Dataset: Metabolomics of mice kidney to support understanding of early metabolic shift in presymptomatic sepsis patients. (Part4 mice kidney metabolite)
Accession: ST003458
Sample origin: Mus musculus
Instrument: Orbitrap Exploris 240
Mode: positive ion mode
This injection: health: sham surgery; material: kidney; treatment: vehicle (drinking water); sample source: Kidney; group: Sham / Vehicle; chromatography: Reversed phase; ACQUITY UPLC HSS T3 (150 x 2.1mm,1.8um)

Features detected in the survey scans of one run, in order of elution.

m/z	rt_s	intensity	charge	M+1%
285.242	542	7.5e5	-	-
293.209	542	2.5e5	-	-
292.285	543	6.7e5	-	-
275.258	543	6.3e5	-	-
355.215	543	3.7e5	-	-
399.179	543	2.1e5	-	-
183.174	543	1.9e5	-	-
275.222	544	6.2e5	-	-
415.248	544	2.9e5	-	-
167.107	544	1.8e5	-	-
628.551	544	1.5e5	-	-
406.297	544	2.6e5	-	-
135.080	544	2.2e5	-	-
659.482	544	2.1e5	2	112
719.491	545	7.7e5	1	35
397.237	545	7.2e5	-	-
392.281	545	5.2e5	-	-
375.255	545	3.0e5	-	-
727.479	545	2.8e5	-	-
835.391	545	2.5e5	-	-
100.076	545	2.1e5	-	-
411.253	545	2.1e5	-	-
837.331	545	1.9e5	-	-
792.696	545	1.8e5	-	-
396.240	545	1.7e5	-	-
344.228	545	1.6e5	-	-
251.000	545	1.5e5	-	-
83.060	545	1.4e5	-	-
357.245	546	3.3e5	-	-
710.633	546	2.5e5	-	-
833.327	546	2.3e5	-	-
131.070	546	1.9e5	-	-
288.922	546	1.7e5	-	-
321.167	546	7.1e5	-	-
87.084	546	2.4e5	-	-
71.085	546	1.7e5	-	-
95.085	546	1.7e5	-	-
835.332	547	2.9e5	-	-
130.963	547	1.6e5	-	-
83.085	547	1.5e5	-	-
200.201	548	1.3e6	-	-
297.082	548	4.5e5	-	-
745.502	548	3.5e5	-	-
421.323	548	6.3e5	-	-
363.320	548	5.3e5	-	-
87.077	548	2.7e5	-	-
887.790	548	2.4e5	-	-
749.088	548	1.8e5	-	-
222.112	548	1.7e5	-	-
163.112	549	2.6e5	-	-
791.034	550	3.2e5	-	-
445.224	550	2.2e5	-	-
319.284	550	8.1e5	-	-
423.242	550	6.0e5	-	-
467.205	550	3.4e5	-	-
421.223	551	1.0e6	-	-
416.268	551	8.5e5	-	-
247.227	551	8.0e5	-	-
459.179	551	7.8e5	-	-
255.232	551	3.6e5	-	-
792.421	551	2.2e5	-	-
744.348	551	2.2e5	-	-
226.141	551	1.6e5	-	-
709.135	552	9.5e5	-	-
749.348	552	6.8e5	-	-
675.653	552	5.5e5	-	-
676.605	552	3.0e5	-	-
790.757	552	2.9e5	-	-
946.975	552	2.4e5	-	-
245.100	552	2.0e5	-	-
787.648	552	1.9e5	-	-
291.253	552	1.3e6	-	-
675.510	552	9.6e5	-	-
789.204	552	8.6e5	-	-
308.280	552	5.3e5	-	-
789.426	552	4.3e5	-	-
788.372	552	4.2e5	-	-
746.299	552	4.2e5	-	-
326.378	552	4.2e5	-	-
711.981	552	3.4e5	-	-
835.862	552	2.8e5	-	-
837.620	552	2.5e5	-	-
484.385	552	2.4e5	-	-
838.916	552	2.4e5	-	-
528.411	552	2.2e5	-	-
749.034	552	1.8e5	-	-
167.091	552	1.8e5	-	-
709.486	553	9.6e5	-	-
710.435	553	6.6e5	1	41
835.510	553	5.7e5	-	-
352.306	553	5.4e5	-	-
749.507	553	5.4e5	-	-
335.279	553	4.9e5	-	-
886.667	553	4.9e5	-	-
945.643	553	4.6e5	-	-
396.332	553	4.1e5	-	-
945.176	553	4.0e5	-	-
886.729	553	3.0e5	-	-
440.358	553	2.9e5	-	-
698.264	553	2.3e5	-	-
